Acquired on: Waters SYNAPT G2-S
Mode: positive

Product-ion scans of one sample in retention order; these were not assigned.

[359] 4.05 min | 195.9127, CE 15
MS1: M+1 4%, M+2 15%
77.9362	0.435
99.9580	0.962
113.9641	1.000
116.9634	0.336
116.9777	0.416
117.9637	0.719
156.9587	0.700
157.9241	0.756

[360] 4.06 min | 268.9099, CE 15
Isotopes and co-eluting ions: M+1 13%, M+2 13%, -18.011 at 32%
126.1257	0.698
132.9073	0.419
139.9627	0.582
155.8614	0.791
157.8908	0.535
165.9253	0.512
166.9294	0.442
167.8722	0.465
173.0862	0.977
176.1162	0.791
180.0822	0.462
182.9361	1.000
198.9299	0.604
252.9436	0.814

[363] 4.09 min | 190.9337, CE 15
65.0903	0.429
71.9423	0.400
93.0346	0.273
107.0522	0.455
108.0540	0.709
108.9799	0.691
133.1590	0.273
135.0474	1.000
135.9824	0.854
136.0635	0.727
151.0508	0.273
155.0388	0.327
170.9164	0.527
179.0703	0.327

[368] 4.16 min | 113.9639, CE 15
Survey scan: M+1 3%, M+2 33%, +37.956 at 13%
52.0998	0.626
54.0697	0.403
54.1460	0.328
54.4429	0.488
57.5931	0.446
64.2437	1.000
67.3238	0.415
80.2619	0.492
84.7580	0.328
86.7957	0.522
99.3843	0.865
99.6779	0.313
99.7891	0.313
105.8167	0.384

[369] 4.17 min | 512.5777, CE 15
120.0826	0.741
129.1016	0.722
185.8785	0.667
213.0639	0.593
271.8320	0.685
306.7292	0.704
325.6667	0.963
397.2577	0.722
399.1172	0.741
427.6992	0.574
460.4813	0.741
466.2117	0.944
477.2694	0.704
512.5817	1.000

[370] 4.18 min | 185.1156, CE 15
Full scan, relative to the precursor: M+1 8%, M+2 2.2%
71.9928	0.801
82.9436	0.656
136.9718	0.866
144.0831	0.562
145.8965	0.844
150.9145	1.000

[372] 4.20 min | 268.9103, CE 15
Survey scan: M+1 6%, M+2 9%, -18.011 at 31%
123.9068	0.745
139.8662	0.412
169.0980	0.647
179.9063	0.745
185.8830	0.490
192.8683	0.471
192.8804	0.471
199.9269	0.471
210.8819	0.765
223.1302	0.686
228.9030	0.510
236.8673	0.784
248.8529	1.000
260.8532	0.529

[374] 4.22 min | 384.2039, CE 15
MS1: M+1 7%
138.1100	0.260
185.9083	0.269
224.0340	0.226
234.2977	0.284
256.2681	0.226
270.3199	0.236
296.6866	0.322
310.0854	0.380
320.8907	0.298
323.2968	0.221
324.0477	0.476
336.0563	0.346
342.3870	0.226
384.2027	1.000

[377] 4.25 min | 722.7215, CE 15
101.0739	0.472
201.0860	0.597
261.1640	0.833
496.0055	0.584
513.4071	0.584
539.2766	0.556
540.2057	0.431
566.9952	0.431
675.5896	0.848
692.6907	0.695
697.7209	1.000
701.8317	0.681
716.8784	0.542
722.7207	0.998

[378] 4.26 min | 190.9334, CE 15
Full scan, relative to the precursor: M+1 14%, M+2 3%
70.0992	0.242
107.0522	1.000
111.9703	0.242
130.9111	0.591
132.9036	0.424
135.0423	0.697
135.1192	0.303
145.0751	0.333
150.0493	0.515
185.8933	0.227

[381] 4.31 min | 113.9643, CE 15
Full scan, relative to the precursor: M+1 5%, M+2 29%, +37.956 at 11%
63.1400	0.608
76.7243	1.000
77.1090	0.652

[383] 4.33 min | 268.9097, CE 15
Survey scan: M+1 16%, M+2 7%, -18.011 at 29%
113.9894	0.413
149.9062	0.540
150.9148	0.905
157.8893	0.286
158.8813	0.413
169.8640	1.000
173.9950	0.286
175.0885	0.270
200.9402	0.460
202.1472	0.284
212.9426	0.651
218.9419	0.333
230.8946	0.286
265.8314	0.333

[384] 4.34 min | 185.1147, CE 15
100.9562	0.719
101.9628	0.750
118.0639	1.000
118.9193	0.500
128.0625	0.750
129.9633	0.739
145.8989	0.620
153.8750	0.656
171.1078	0.712
185.1158	0.812

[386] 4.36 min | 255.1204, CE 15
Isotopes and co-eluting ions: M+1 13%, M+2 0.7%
123.9589	0.354
129.0140	0.707
132.9031	0.727
134.0756	0.364
160.9735	0.404
173.8634	0.434
180.9193	0.388
184.2036	0.404
187.9141	0.737
189.8696	0.636
198.9335	1.000
199.9294	0.565
241.8886	0.364
242.9128	0.737

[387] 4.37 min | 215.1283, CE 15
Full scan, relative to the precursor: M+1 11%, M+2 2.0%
83.8783	0.269
96.9632	0.328
100.9701	0.642
101.9417	0.448
106.1125	0.209
111.0817	0.866
118.9204	0.403
131.8945	0.299
135.0555	1.000
136.9222	0.593
139.8852	0.284
158.9237	0.254
176.8966	0.388
191.8466	0.522

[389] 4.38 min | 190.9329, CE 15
107.0473	1.000
107.0520	0.426
110.9730	0.624
135.0436	0.602
151.9648	0.379
152.9330	0.468

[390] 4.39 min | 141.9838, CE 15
83.0491	0.417
101.1806	0.528
101.8608	1.000

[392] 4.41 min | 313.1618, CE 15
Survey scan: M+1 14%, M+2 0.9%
76.8988	0.059
95.0328	0.067
103.9967	0.059
130.9957	0.058
153.0230	0.148
177.9379	0.067
204.1267	0.063
205.1360	0.066
239.7283	0.059
240.0261	0.063
256.1767	0.126
293.0535	0.070
302.2009	0.065
313.1614	1.000

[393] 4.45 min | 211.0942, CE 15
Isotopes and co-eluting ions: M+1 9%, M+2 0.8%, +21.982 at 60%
88.0769	0.776
96.9601	0.373
109.9800	0.328
116.8950	0.492
124.9889	0.268
131.0157	0.269
151.0169	0.293
151.0402	0.313
152.0069	0.358
169.9824	0.343
170.9922	0.388
173.9297	0.448
195.0604	1.000

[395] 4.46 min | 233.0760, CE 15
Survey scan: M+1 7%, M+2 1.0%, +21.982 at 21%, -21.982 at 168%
56.9652	0.215
105.0738	0.157
122.9942	0.205
137.0461	0.109
144.0201	0.277
151.9224	0.203
153.0233	0.305
160.9504	0.129
160.9874	0.115
168.9297	0.129
171.0366	0.119
179.1099	0.110
182.9544	0.134
233.0771	1.000

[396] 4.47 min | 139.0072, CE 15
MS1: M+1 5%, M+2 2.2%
60.9871	0.717
96.0782	0.558
98.9629	1.000
99.0881	0.455
101.9784	0.488

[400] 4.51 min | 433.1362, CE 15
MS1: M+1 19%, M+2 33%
116.9854	0.951
156.9788	0.885
170.9922	0.787
214.9409	0.541
240.1252	0.492
265.8053	0.672
270.2580	0.508
287.2573	0.524
287.3057	0.524
295.2910	1.000
312.2963	0.967
325.9536	0.524
334.9665	0.590
374.8166	0.574

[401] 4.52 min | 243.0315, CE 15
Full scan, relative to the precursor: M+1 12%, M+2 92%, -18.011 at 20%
56.9414	0.855
74.9384	0.487
79.0537	1.000
106.0744	0.622
131.0199	0.567
132.9065	0.676
150.9141	0.811
153.0255	0.459
156.8900	0.865
158.9006	0.484
169.0040	0.703
185.9875	0.729
188.1450	0.486
214.0284	0.703

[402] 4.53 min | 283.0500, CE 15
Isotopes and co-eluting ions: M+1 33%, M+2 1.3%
108.9762	0.530
109.9819	0.606
113.9623	0.591
126.9851	0.606
170.9939	0.849
172.8610	0.985
172.9883	0.606
173.8720	0.470
191.8763	0.682
227.8843	0.667
233.0311	0.712
242.0962	0.470
245.8992	1.000
261.0482	0.606

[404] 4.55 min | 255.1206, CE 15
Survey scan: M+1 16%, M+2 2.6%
96.9290	0.448
114.0172	0.426
116.0083	0.504
124.0476	0.493
149.9046	0.563
150.9767	0.414
153.8312	0.414
157.8600	0.448
167.9176	0.717
180.9247	0.421
221.9431	0.560
225.8707	0.437
239.1013	0.426
255.1188	1.000

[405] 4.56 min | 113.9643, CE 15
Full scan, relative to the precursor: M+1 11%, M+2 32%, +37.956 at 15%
90.8519	1.000

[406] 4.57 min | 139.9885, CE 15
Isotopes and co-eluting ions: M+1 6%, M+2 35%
84.0813	1.000
100.9590	0.432
105.0348	0.705

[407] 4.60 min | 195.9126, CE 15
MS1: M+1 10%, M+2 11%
70.0205	1.000
97.9535	0.553
108.9579	0.447
113.9632	0.319
117.9362	0.447
120.9571	0.511
121.0860	0.873
124.8987	0.340
133.1039	0.783
134.9459	0.319
136.0502	0.468
138.9640	0.340
154.9826	0.809
162.9707	0.355

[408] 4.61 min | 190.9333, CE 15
107.0499	1.000
124.0378	0.375
135.0454	0.771
150.9176	0.312

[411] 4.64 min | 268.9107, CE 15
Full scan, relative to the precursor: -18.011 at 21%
81.0202	0.763
111.9892	0.458
177.8486	0.610
179.9651	0.458
192.8887	0.576
198.9350	1.000
199.8585	0.763
210.8803	0.525
211.0005	0.895
212.8698	0.525
220.9190	0.508
226.9992	0.542
229.1757	0.763
250.0467	0.932

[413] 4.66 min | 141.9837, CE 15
128.0737	1.000

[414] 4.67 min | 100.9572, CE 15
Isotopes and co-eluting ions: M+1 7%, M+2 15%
82.3306	1.000
82.3454	0.760

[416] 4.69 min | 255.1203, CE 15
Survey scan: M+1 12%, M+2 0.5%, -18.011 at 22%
78.9081	0.667
85.9627	0.473
121.9742	0.624
132.9057	0.979
134.9231	0.452
147.8144	0.409
156.8904	0.439
164.8342	0.495
174.8621	0.495
180.9181	1.000
193.9114	0.452
209.9491	0.538
244.8753	0.419
255.1230	0.462

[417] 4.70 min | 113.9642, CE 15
56.6744	0.962
74.4917	1.000

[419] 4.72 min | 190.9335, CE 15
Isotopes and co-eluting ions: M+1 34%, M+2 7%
84.9593	0.508
105.0693	0.828
107.0480	0.614
110.9742	0.721
113.9553	0.476
134.8973	0.401
135.0430	0.549
135.0469	1.000
166.9973	0.454

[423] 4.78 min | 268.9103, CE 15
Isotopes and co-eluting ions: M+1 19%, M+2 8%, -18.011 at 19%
96.9625	0.405
132.8993	0.405
148.9239	1.000
150.0490	0.506
158.1512	0.772
169.0514	0.595
173.8739	0.646
188.8802	0.380
189.1376	0.468
190.0142	0.912
209.8747	0.937
222.0618	0.430
230.8765	0.747
233.0617	0.937

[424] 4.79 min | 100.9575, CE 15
69.5793	1.000

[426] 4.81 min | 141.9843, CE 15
100.9571	0.348
103.9557	1.000
129.0706	0.500

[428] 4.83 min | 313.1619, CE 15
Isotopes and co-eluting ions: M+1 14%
105.1208	0.117
143.8904	0.152
165.1824	0.244
175.8431	0.221
185.1413	0.126
186.0196	0.138
195.8663	0.138
211.8345	0.155
214.8253	0.218
216.8604	0.115
265.0885	0.132
292.9984	0.135
293.9473	0.138
313.1625	1.000

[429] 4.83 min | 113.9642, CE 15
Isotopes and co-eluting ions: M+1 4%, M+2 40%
60.2908	0.379
86.2867	0.920
88.5027	0.371
90.4429	1.000

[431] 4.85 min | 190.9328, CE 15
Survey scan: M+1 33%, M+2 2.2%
101.9409	0.474
107.0488	1.000
124.9740	0.631
132.9036	0.421
150.9476	0.921
151.0357	0.526
151.0544	0.684
175.9195	0.500

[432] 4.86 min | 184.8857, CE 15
62.9994	0.359
98.9620	0.434
144.0931	0.436
160.9229	1.000
172.0669	0.461

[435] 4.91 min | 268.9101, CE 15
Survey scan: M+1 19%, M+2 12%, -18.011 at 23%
99.9826	0.625
109.9823	0.500
132.9033	0.688
150.9163	1.000
154.0102	0.789
173.8750	0.583
174.8996	0.729
174.9920	0.500
185.8706	0.583
191.9261	0.875
192.8719	0.708
204.8879	0.539
209.8707	0.812
249.8458	0.542

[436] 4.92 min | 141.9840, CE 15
98.0964	1.000
98.9609	0.389

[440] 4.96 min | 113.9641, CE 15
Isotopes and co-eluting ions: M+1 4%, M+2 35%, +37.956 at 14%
58.0385	0.449
61.9087	0.527
82.0736	0.921
88.0057	1.000
88.9505	0.686
101.0910	0.549

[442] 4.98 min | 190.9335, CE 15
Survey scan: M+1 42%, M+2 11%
81.0334	0.211
106.0169	0.310
107.0492	1.000
109.9713	0.479
135.0460	0.394
150.9153	0.211
180.9955	0.253
181.9286	0.761

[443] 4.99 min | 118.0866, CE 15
115.0559	1.000
118.0884	0.896

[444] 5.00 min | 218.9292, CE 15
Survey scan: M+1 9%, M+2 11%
77.0407	0.531
115.0564	0.547
116.9113	0.297
118.9215	0.562
119.9702	0.234
120.9526	0.219
128.0643	0.354
136.9232	0.438
136.9333	1.000
138.9163	0.250
143.0728	0.328
150.0329	0.356
201.0451	0.391

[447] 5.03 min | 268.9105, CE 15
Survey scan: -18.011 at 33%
97.9720	0.583
132.9018	0.600
142.9642	0.533
149.9044	0.467
150.9265	0.483
165.1035	0.783
169.0488	1.000
176.8985	0.533
188.8622	0.683
198.0468	0.867
210.8790	0.917
215.8902	0.617
235.2675	0.483
257.0795	0.517

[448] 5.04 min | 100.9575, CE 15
58.7048	1.000

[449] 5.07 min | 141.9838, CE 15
82.9906	0.826
89.3963	1.000
116.0576	0.520

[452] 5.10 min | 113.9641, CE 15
53.9861	0.661
72.9380	1.000
80.9408	0.483
89.9852	0.517
111.9392	0.689

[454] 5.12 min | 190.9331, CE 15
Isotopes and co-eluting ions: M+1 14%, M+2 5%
96.9620	0.288
101.8682	0.335
107.0470	0.831
135.0416	0.594
136.0500	1.000
161.0875	0.594
162.1268	0.322
187.1287	0.237

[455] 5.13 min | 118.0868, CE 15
81.3701	0.273
118.0854	1.000

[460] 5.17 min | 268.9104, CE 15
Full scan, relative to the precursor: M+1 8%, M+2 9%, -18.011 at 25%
119.0499	0.658
134.9130	0.737
134.9181	0.790
140.8718	0.631
141.0696	1.000
149.9091	0.500
150.9118	0.500
160.9154	0.763
164.9209	0.500
166.9368	0.763
174.0854	0.684
208.8551	0.921
215.0673	1.000
233.8587	0.631

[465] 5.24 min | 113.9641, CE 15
54.4229	1.000
60.7961	0.862
60.9288	0.655
76.5080	0.517

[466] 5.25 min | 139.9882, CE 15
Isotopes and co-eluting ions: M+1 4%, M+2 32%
60.3722	0.312
84.9377	0.854
97.1860	0.312
100.9575	0.958
102.0117	0.562
114.6423	0.729
117.2418	1.000

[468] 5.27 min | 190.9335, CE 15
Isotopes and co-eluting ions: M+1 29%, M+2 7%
104.9582	0.357
107.0500	0.571
116.9304	0.381
135.0451	0.640
168.0868	1.000
179.9069	0.452
186.9354	0.405

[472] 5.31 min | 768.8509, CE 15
419.7136	0.434
541.7335	0.434
595.5150	1.000
653.5500	0.549
660.0060	0.460
664.5561	0.425
693.0641	0.708
693.5828	0.460
702.3279	0.788
709.5830	0.434
710.6709	0.434
719.8417	0.496
750.1346	0.531
762.0942	0.558

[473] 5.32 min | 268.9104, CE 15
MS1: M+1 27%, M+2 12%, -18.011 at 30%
117.0919	0.775
128.8969	0.600
132.9074	0.725
152.9111	0.850
155.8601	0.573
161.0777	0.800
174.8986	0.625
193.9321	0.575
202.8939	0.550
208.8706	0.675
209.9395	0.700
210.8793	0.975
211.8854	0.800
212.8871	1.000

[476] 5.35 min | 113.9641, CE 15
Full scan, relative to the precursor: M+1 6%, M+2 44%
53.9156	0.341
55.9027	0.455
70.9008	0.705
72.8803	0.545
77.9037	1.000
79.9050	0.409
83.9676	0.455
85.0892	0.341
96.8937	0.659
96.9178	0.432
101.8722	0.545

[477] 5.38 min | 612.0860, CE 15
72.0819	0.873
102.0545	1.000
348.0345	0.854
374.7679	0.582
415.0145	0.709
448.2154	0.800
448.5284	0.655
457.3032	0.800
492.2315	0.618
497.4481	0.600
497.8130	0.582
504.2716	0.563
538.2117	0.836
605.2023	0.782

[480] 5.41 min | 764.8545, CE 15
205.9435	0.475
255.1625	0.639
328.7972	0.361
391.1806	0.312
425.7492	0.328
509.0398	0.279
521.2408	0.606
585.1131	0.279
653.1854	0.262
658.4047	0.639
670.6824	0.394
702.7181	0.295
705.5281	0.262
761.3721	1.000

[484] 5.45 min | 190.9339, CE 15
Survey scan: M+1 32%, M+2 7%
127.0523	0.506
135.0445	0.902
136.9234	0.431
148.9347	0.327
150.9140	0.294
163.0428	1.000
165.0728	0.843
177.0261	0.686

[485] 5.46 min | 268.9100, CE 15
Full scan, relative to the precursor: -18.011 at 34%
72.9370	0.198
119.9536	0.654
134.9023	0.259
157.8912	0.358
160.9145	0.259
166.9284	1.000
174.0931	0.222
182.9362	0.247
187.8814	0.679
189.8674	0.383
191.9282	0.259
201.8584	0.259
209.9317	0.296
210.8778	0.531

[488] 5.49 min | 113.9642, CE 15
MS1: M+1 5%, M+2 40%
61.9460	0.490
63.0044	0.283
73.9915	1.000
79.9295	0.415
101.9742	0.283
104.8799	0.604
113.9659	0.264

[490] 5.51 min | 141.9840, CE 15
85.0864	1.000
104.0057	0.794
128.0614	0.960

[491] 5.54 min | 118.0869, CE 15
57.7508	0.583
118.0844	1.000

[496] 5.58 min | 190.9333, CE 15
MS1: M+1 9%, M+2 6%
82.0117	0.192
84.9392	0.742
107.0500	0.603
117.0557	0.179
130.9644	0.244
133.0663	0.539
135.0457	1.000
174.8683	0.192

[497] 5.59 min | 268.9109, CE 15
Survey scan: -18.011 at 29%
130.9133	0.688
136.8706	0.266
139.8674	0.297
157.8901	0.531
161.8817	0.263
166.9299	0.281
167.8814	0.297
174.9001	0.422
190.1253	0.516
199.7606	0.359
208.0144	0.359
209.8731	0.312
210.8826	1.000
233.8558	0.422

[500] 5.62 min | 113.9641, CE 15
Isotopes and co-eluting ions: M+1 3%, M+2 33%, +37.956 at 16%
57.0157	0.995
70.9195	1.000
72.1007	0.559
79.8845	0.643
89.0382	0.706
98.9207	0.529
111.0043	0.971
111.9717	0.647
111.9942	0.559

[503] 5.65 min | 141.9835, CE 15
50.1272	0.573
59.9301	1.000

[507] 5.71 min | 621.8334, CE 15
84.0804	0.109
129.1026	0.138
213.0872	0.127
298.1631	0.141
501.6678	0.120
535.5343	0.156
584.6689	0.123
603.3126	0.222
608.8011	0.113
610.5262	0.118
612.8024	0.114
612.8109	0.233
614.0023	0.198
621.8369	1.000

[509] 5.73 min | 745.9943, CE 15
84.0829	0.286
129.1018	0.240
339.2100	0.260
455.1648	0.301
465.2338	0.265
472.7014	0.296
595.3513	0.245
665.7178	0.209
671.3915	0.255
726.9747	0.250
736.2947	0.321
742.1924	0.408
742.9947	0.367
745.9988	1.000

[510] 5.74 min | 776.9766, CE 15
357.1985	0.167
381.2071	0.167
393.2362	0.170
504.2755	0.167
572.6979	0.453
610.8123	0.203
621.3091	0.250
648.7709	0.227
664.1353	0.273
694.3351	0.307
710.0898	0.180
765.4059	0.213
767.3177	0.290
773.9868	1.000

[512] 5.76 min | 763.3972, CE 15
110.0704	0.279
159.0913	0.222
220.1078	0.185
237.1377	0.275
350.2158	0.195
659.3381	0.168
659.3510	0.228
660.3523	0.291
712.3640	0.150
722.0552	0.169
738.6379	0.231
758.4172	0.183
759.1407	0.208
763.3928	1.000

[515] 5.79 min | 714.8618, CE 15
86.0975	0.612
136.0762	0.542
159.0898	0.691
164.9219	0.493
213.0983	0.527
634.8315	0.602
657.4747	0.538
681.8564	0.762
682.0186	0.826
703.4922	0.527
703.7622	0.473
709.5194	0.647
709.6714	0.921
714.8680	1.000

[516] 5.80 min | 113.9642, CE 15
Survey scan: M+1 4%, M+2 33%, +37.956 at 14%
63.8582	0.838
98.9621	1.000

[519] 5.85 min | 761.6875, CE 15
86.0979	0.700
129.1022	0.770
390.1573	0.650
511.9039	0.610
512.2202	0.810
538.0168	0.820
545.2335	1.000
636.8121	0.830
657.3332	0.650
664.2963	0.960
679.6634	0.870
710.3751	0.810
737.4083	0.660
740.3223	0.960

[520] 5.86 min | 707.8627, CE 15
102.1320	0.390
110.0725	0.445
129.1012	0.534
194.1281	0.411
222.1245	0.377
241.0376	0.356
515.2504	0.431
542.4234	1.000
587.7990	0.425
609.3839	0.329
613.5695	0.363
636.0921	0.493
668.3132	0.466
671.2922	0.431

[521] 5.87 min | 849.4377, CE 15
110.0718	0.528
306.0825	0.387
337.9281	0.566
520.8862	0.415
521.0407	0.358
598.3058	0.679
617.9737	0.368
623.3531	0.490
631.2174	0.358
664.3626	0.500
706.1171	0.406
751.4070	0.358
754.3959	0.670
840.7534	1.000

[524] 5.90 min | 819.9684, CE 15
120.0814	0.088
232.1422	0.126
605.0067	0.085
710.3412	0.130
803.9060	0.067
817.1133	0.092
817.4071	0.099
817.5343	0.162
817.5508	0.080
817.6771	0.087
817.6907	0.183
817.8464	0.124
818.3016	0.069
819.9691	1.000

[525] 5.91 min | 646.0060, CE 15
86.0970	0.402
110.0700	0.483
129.1020	0.638
136.0756	0.507
176.8319	0.743
457.2439	0.404
546.6976	1.000
546.8873	0.962
550.0905	0.492
555.6816	0.678
588.9041	0.514
612.6340	0.514
625.8068	0.465
641.0043	0.634

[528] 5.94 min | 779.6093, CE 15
120.0808	0.628
180.8243	0.731
441.2748	0.577
636.0385	0.599
678.7147	0.583
689.5652	0.687
715.1303	0.709
726.4934	0.571
739.2819	0.588
739.6348	0.632
757.7520	1.000
771.2653	0.643
773.9136	0.610
777.0732	0.665

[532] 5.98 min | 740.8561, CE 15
110.0739	0.505
120.0796	0.505
136.0744	0.559
425.2402	0.564
487.8771	0.593
611.9148	0.417
622.4478	0.353
687.8796	0.348
712.8588	0.490
714.3386	1.000
715.8718	0.608
716.0428	0.829
724.5644	0.623
725.7342	0.485

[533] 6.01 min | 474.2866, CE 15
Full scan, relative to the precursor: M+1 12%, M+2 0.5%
97.0748	0.486
110.0710	0.361
148.0878	0.458
151.0750	1.000
169.0957	0.417
178.0603	0.528
203.0702	0.444
239.1535	0.415
257.1404	0.403
262.1683	0.417
313.8146	0.417
339.1947	0.542
464.1847	0.417
465.9756	0.444

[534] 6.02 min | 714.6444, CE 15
84.0802	0.727
86.0972	0.439
110.0710	1.000
462.9266	0.468
535.8058	0.446
607.3079	0.446
617.7350	0.446
631.3110	0.690
652.0842	0.640
652.8547	0.583
667.3383	0.633
675.0421	0.432
688.1878	0.878
710.7836	0.626

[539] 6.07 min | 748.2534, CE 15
120.0826	0.481
653.9678	0.479
672.0319	0.415
688.3524	0.697
709.1930	0.873
710.3562	0.516
722.2197	0.708
722.7528	1.000
728.8708	0.537
731.3640	0.580
734.2039	0.526
745.7528	0.665
746.3875	0.623
746.5002	0.888

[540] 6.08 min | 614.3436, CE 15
120.0819	1.000
136.0629	0.536
170.0632	0.565
203.1178	0.477
217.0962	0.487
225.1709	0.750
236.1398	0.586
244.1648	0.604
253.1647	0.477
404.3203	0.419
536.0402	0.477
563.3095	0.876
570.3651	0.467
611.1581	0.458

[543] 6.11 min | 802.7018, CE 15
120.0822	0.626
371.7279	0.540
371.8961	0.570
557.2684	0.595
652.5867	0.644
679.0839	0.540
734.1554	0.730
737.6761	0.724
756.3866	0.847
769.2521	0.785
780.7094	1.000
783.3149	0.724
792.0570	0.607
792.6130	0.724

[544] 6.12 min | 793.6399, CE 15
129.1035	0.212
633.4064	0.185
690.5349	0.185
715.5519	0.251
782.9390	0.192
789.8471	0.249
790.4040	0.211
790.9750	0.413
791.1756	0.209
791.3139	0.259
791.8637	0.240
791.9744	0.493
792.0975	0.207
793.6385	1.000
